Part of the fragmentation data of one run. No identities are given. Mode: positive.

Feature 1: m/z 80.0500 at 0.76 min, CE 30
BEGIN PEAKS
80.050  100
53.039  1
END PEAKS

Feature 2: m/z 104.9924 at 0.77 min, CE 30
BEGIN PEAKS
103.054  52
83.067  20
79.055  100
END PEAKS

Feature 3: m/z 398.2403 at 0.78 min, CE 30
BEGIN PEAKS
398.241  100
END PEAKS

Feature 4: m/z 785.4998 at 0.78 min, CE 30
BEGIN PEAKS
607.390  8
551.327  42
495.265  94
439.202  16
123.055  100
END PEAKS

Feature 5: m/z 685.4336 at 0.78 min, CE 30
BEGIN PEAKS
685.434  100
670.410  1
END PEAKS

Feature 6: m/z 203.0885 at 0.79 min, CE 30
BEGIN PEAKS
203.089  100
161.079  5
160.075  1
END PEAKS

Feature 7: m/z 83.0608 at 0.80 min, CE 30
BEGIN PEAKS
83.061  100
56.050  3
55.055  2
END PEAKS

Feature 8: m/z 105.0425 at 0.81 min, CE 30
BEGIN PEAKS
105.045  100
70.059  7
62.046  8
END PEAKS

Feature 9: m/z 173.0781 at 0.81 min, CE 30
BEGIN PEAKS
173.078  100
145.101  1
130.159  1
125.071  1
END PEAKS

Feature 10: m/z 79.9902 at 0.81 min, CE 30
BEGIN PEAKS
53.039  100
END PEAKS

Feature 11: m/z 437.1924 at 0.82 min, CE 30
BEGIN PEAKS
437.193  100
303.120  2
END PEAKS

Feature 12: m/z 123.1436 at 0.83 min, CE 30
BEGIN PEAKS
106.029  14
96.045  19
80.050  100
78.034  16
END PEAKS

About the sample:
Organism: Mus musculus
Instrument: Thermo Q Exactive HF-X Orbitrap
Method: HILIC positive mode
Extract: acetonitrile/methanol/water 4/4/2
Material: Liver
Treatment: fed (control)
Genotype: wild type
Run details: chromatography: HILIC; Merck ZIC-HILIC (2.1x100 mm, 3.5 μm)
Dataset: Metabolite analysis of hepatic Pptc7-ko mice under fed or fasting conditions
